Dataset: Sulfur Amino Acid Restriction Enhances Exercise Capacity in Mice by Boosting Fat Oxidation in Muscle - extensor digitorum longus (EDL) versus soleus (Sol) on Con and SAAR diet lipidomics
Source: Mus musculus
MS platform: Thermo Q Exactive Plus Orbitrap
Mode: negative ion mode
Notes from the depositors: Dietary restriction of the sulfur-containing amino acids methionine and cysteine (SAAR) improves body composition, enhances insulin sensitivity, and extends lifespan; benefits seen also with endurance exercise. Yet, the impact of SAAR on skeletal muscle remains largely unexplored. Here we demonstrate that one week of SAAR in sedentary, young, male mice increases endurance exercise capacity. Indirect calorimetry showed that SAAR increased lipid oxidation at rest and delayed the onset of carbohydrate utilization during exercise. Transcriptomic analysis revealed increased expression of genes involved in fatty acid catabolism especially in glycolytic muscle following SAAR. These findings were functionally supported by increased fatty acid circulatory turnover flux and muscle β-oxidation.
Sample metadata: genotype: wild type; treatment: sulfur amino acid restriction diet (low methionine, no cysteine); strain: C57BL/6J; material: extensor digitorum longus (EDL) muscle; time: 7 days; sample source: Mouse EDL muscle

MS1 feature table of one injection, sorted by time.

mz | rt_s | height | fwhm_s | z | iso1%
475.234 | 646 | 1.1e5 | 8 | - | -
687.413 | 646 | 9.6e4 | 11 | - | -
481.113 | 646 | 8.7e4 | 11 | - | -
661.541 | 647 | 4.8e5 | 7 | 1 | 42
511.400 | 647 | 1.4e5 | 10 | - | -
355.322 | 647 | 1.2e5 | 31 | - | -
468.088 | 647 | 1.2e5 | 11 | - | -
609.510 | 647 | 9.8e4 | 53 | - | -
983.875 | 649 | 4.8e5 | 14 | 1 | 49
325.275 | 649 | 3.6e5 | 8 | - | -
464.074 | 649 | 2.7e5 | 8 | - | -
415.216 | 649 | 1.7e5 | 8 | - | -
818.498 | 649 | 1.5e5 | 15 | - | -
639.521 | 649 | 8.9e4 | 17 | - | -
750.305 | 650 | 7.4e5 | 24 | - | -
663.458 | 650 | 6.2e5 | 10 | 1 | 44
946.525 | 650 | 3.1e5 | 10 | 1 | 57
726.260 | 650 | 2.7e5 | 24 | - | -
859.676 | 650 | 2.5e5 | 11 | - | -
745.461 | 650 | 2.4e5 | 6 | - | -
626.271 | 650 | 2.2e5 | 8 | - | -
683.595 | 650 | 2.0e5 | 13 | - | -
516.312 | 650 | 1.9e5 | 13 | - | -
734.569 | 650 | 1.8e5 | 8 | - | -
245.103 | 650 | 1.7e5 | 21 | - | -
309.280 | 650 | 1.6e5 | 51 | - | -
231.087 | 650 | 1.6e5 | 21 | - | -
977.562 | 650 | 1.5e5 | 17 | - | -
673.469 | 650 | 1.4e5 | 11 | - | -
734.310 | 652 | 4.9e5 | 39 | - | -
757.610 | 652 | 3.7e5 | 24 | 1 | 57
472.298 | 652 | 2.9e5 | 8 | - | -
481.426 | 652 | 2.5e5 | 13 | - | -
273.134 | 652 | 2.4e5 | 17 | - | -
961.567 | 652 | 2.4e5 | 17 | - | -
411.348 | 652 | 2.3e5 | 10 | - | -
361.237 | 652 | 2.2e5 | 6 | - | -
219.856 | 652 | 2.2e5 | 8 | - | -
671.416 | 652 | 2.2e5 | 10 | - | -
565.484 | 652 | 2.1e5 | 10 | - | -
353.200 | 652 | 1.8e5 | 11 | - | -
414.078 | 652 | 1.2e5 | 10 | - | -
966.763 | 652 | 1.2e5 | 11 | - | -
313.165 | 652 | 1.1e5 | 25 | - | -
281.177 | 652 | 1.1e5 | 38 | - | -
259.118 | 652 | 9.9e4 | 29 | - | -
391.322 | 652 | 8.5e4 | 62 | - | -
936.879 | 653 | 8.0e5 | 11 | 1 | 38
221.889 | 653 | 6.6e5 | 8 | - | -
501.242 | 653 | 6.3e5 | 14 | - | -
699.602 | 653 | 5.5e5 | 10 | - | -
355.158 | 653 | 5.5e5 | 10 | - | -
685.396 | 653 | 4.9e5 | 15 | 1 | 52
431.112 | 653 | 4.8e5 | 11 | - | -
309.173 | 653 | 4.4e5 | 10 | - | -
473.282 | 653 | 4.1e5 | 20 | - | -
388.285 | 653 | 4.1e5 | 10 | - | -
221.155 | 653 | 3.8e5 | 35 | - | -
484.213 | 653 | 3.7e5 | 8 | - | -
429.112 | 653 | 2.6e5 | 7 | - | -
435.115 | 653 | 2.5e5 | 10 | - | -
631.422 | 653 | 2.1e5 | 10 | - | -
931.531 | 653 | 1.3e5 | 13 | - | -
399.312 | 653 | 1.1e5 | 11 | - | -
997.763 | 653 | 9.0e4 | 20 | - | -
762.634 | 654 | 5.5e5 | 8 | - | -
811.677 | 654 | 5.1e5 | 10 | 1 | 51
893.680 | 654 | 4.9e5 | 10 | 1 | 60
353.210 | 654 | 4.5e5 | 11 | - | -
427.114 | 654 | 4.2e5 | 11 | - | -
255.624 | 654 | 4.0e5 | 11 | - | -
432.114 | 654 | 3.4e5 | 10 | - | -
485.311 | 654 | 3.3e5 | 8 | - | -
236.105 | 654 | 3.1e5 | 21 | - | -
279.163 | 654 | 2.9e5 | 8 | - | -
221.852 | 654 | 2.7e5 | 8 | - | -
223.885 | 654 | 2.5e5 | 6 | - | -
266.150 | 654 | 2.4e5 | 8 | - | -
215.093 | 654 | 2.1e5 | 32 | - | -
627.412 | 654 | 1.3e5 | 8 | - | -
315.189 | 654 | 1.1e5 | 13 | - | -
611.525 | 654 | 1.0e5 | 8 | - | -
367.285 | 654 | 9.3e4 | 52 | - | -
433.113 | 656 | 6.6e5 | 11 | - | -
697.461 | 656 | 6.5e5 | 13 | 1 | 55
741.663 | 656 | 5.1e5 | 17 | 1 | 25
430.113 | 656 | 4.7e5 | 11 | - | -
219.891 | 656 | 4.3e5 | 11 | - | -
313.192 | 656 | 3.9e5 | 14 | - | -
254.844 | 656 | 3.7e5 | 11 | - | -
991.578 | 656 | 3.5e5 | 8 | 1 | 38
381.337 | 656 | 3.4e5 | 24 | - | -
263.949 | 656 | 2.5e5 | 14 | - | -
993.594 | 656 | 2.1e5 | 4 | - | -
573.489 | 656 | 1.9e5 | 11 | - | -
440.155 | 656 | 1.9e5 | 10 | - | -
201.113 | 656 | 9.6e4 | 38 | - | -
451.416 | 657 | 5.5e5 | 13 | 1 | 35
850.578 | 657 | 4.7e5 | 20 | 1 | 31
521.457 | 657 | 3.3e5 | 25 | - | -
351.221 | 657 | 2.9e5 | 13 | - | -
395.194 | 657 | 2.9e5 | 14 | - | -
930.527 | 657 | 2.5e5 | 13 | - | -
928.512 | 657 | 2.0e5 | 10 | - | -
294.179 | 657 | 1.9e5 | 35 | - | -
300.205 | 657 | 1.7e5 | 8 | - | -
732.294 | 659 | 4.2e5 | 29 | 1 | 26
981.549 | 659 | 3.0e5 | 7 | - | -
340.211 | 659 | 2.0e5 | 14 | - | -
307.264 | 659 | 1.8e5 | 34 | - | -
975.682 | 659 | 1.7e5 | 10 | - | -
814.601 | 659 | 1.7e5 | 10 | - | -
353.306 | 659 | 1.6e5 | 24 | - | -
339.290 | 659 | 1.5e5 | 10 | - | -
720.589 | 659 | 1.3e5 | 25 | - | -
295.264 | 659 | 1.3e5 | 13 | - | -
583.246 | 659 | 1.3e5 | 14 | - | -
271.119 | 659 | 1.1e5 | 23 | - | -
399.252 | 660 | 2.1e5 | 23 | - | -
983.556 | 660 | 1.6e5 | 6 | 1 | 37
664.965 | 660 | 1.5e5 | 32 | - | -
962.570 | 660 | 1.4e5 | 10 | 1 | 60
435.314 | 660 | 1.4e5 | 8 | - | -
393.268 | 660 | 1.2e5 | 7 | - | -
477.197 | 660 | 1.2e5 | 8 | - | -
960.553 | 660 | 1.1e5 | 25 | - | -
856.529 | 660 | 9.4e4 | 18 | - | -
979.572 | 660 | 9.3e4 | 10 | - | -
325.166 | 660 | 9.2e4 | 18 | - | -
241.181 | 660 | 8.8e4 | 51 | - | -
781.585 | 660 | 8.7e4 | 45 | - | -
836.509 | 660 | 8.4e4 | 27 | - | -
553.484 | 661 | 2.5e5 | 35 | 1 | 37
539.468 | 661 | 2.3e5 | 13 | - | -
379.283 | 661 | 1.3e5 | 15 | - | -
321.280 | 661 | 1.2e5 | 34 | - | -
330.252 | 661 | 1.2e5 | 7 | - | -
872.522 | 661 | 1.1e5 | 13 | - | -
471.333 | 661 | 1.1e5 | 14 | - | -
747.557 | 661 | 9.7e4 | 6 | - | -
667.551 | 661 | 9.3e4 | 18 | - | -
880.571 | 663 | 4.8e5 | 11 | 1 | 57
791.637 | 663 | 1.0e5 | 59 | - | -
259.816 | 663 | 9.5e4 | 55 | - | -
513.379 | 663 | 8.4e4 | 8 | - | -
435.384 | 664 | 3.6e5 | 13 | 1 | 33
978.568 | 664 | 1.4e5 | 13 | - | -
832.568 | 664 | 1.3e5 | 11 | - | -
554.313 | 664 | 1.2e5 | 11 | - | -
897.478 | 664 | 1.2e5 | 13 | - | -
527.293 | 664 | 9.6e4 | 11 | - | -
856.572 | 664 | 9.4e4 | 8 | 1 | 68
761.591 | 664 | 8.6e4 | 17 | - | -
201.802 | 664 | 8.5e4 | 57 | - | -
551.338 | 666 | 3.3e5 | 15 | 1 | 38
485.231 | 666 | 2.5e5 | 8 | 1 | 39
541.501 | 666 | 2.4e5 | 7 | - | -
791.451 | 666 | 1.8e5 | 10 | 1 | 43
459.327 | 666 | 1.5e5 | 13 | - | -
567.499 | 666 | 1.3e5 | 14 | - | -
249.150 | 666 | 1.1e5 | 59 | - | -
878.556 | 666 | 1.1e5 | 20 | 1 | 69
898.576 | 667 | 5.8e5 | 27 | 1 | 37
626.272 | 667 | 5.7e5 | 10 | 1 | 28
449.255 | 667 | 4.7e5 | 10 | 1 | 27
457.369 | 667 | 3.6e5 | 8 | 1 | 35
467.447 | 667 | 2.1e5 | 14 | 1 | 29
537.489 | 667 | 2.1e5 | 11 | 1 | 45
827.427 | 667 | 1.7e5 | 8 | 1 | 67
493.346 | 667 | 1.6e5 | 10 | 1 | 36
854.448 | 667 | 1.3e5 | 8 | 1 | 59
831.557 | 667 | 1.1e5 | 54 | - | -
549.489 | 667 | 9.7e4 | 18 | - | -
217.003 | 667 | 8.9e4 | 58 | - | -
468.281 | 667 | 8.7e4 | 8 | - | -
734.570 | 667 | 8.7e4 | 17 | - | -
872.566 | 668 | 7.6e5 | 10 | 1 | 48
344.286 | 668 | 2.3e5 | 8 | - | -
395.353 | 668 | 1.8e5 | 18 | - | -
579.500 | 668 | 1.4e5 | 21 | - | -
347.258 | 668 | 1.3e5 | 8 | - | -
609.510 | 668 | 1.2e5 | 25 | 1 | 51
838.524 | 668 | 1.2e5 | 70 | - | -
327.290 | 668 | 1.0e5 | 14 | - | -
830.556 | 668 | 9.9e4 | 14 | - | -
283.192 | 668 | 8.5e4 | 44 | - | -
345.282 | 670 | 7.9e5 | 11 | 1 | 21
567.517 | 670 | 2.6e5 | 8 | 1 | 37
445.256 | 670 | 2.0e5 | 10 | - | -
563.505 | 670 | 1.7e5 | 11 | 1 | 44
617.381 | 670 | 1.4e5 | 8 | 1 | 40
981.860 | 670 | 1.3e5 | 10 | 1 | 78
554.386 | 670 | 1.2e5 | 8 | 1 | 44
502.346 | 670 | 1.1e5 | 8 | - | -
399.215 | 670 | 9.3e4 | 7 | - | -
527.258 | 670 | 9.2e4 | 8 | - | -
341.179 | 670 | 8.7e4 | 8 | - | -
359.278 | 670 | 8.4e4 | 8 | - | -
466.369 | 671 | 6.8e5 | 8 | 1 | 35
874.580 | 671 | 2.3e5 | 27 | 1 | 56
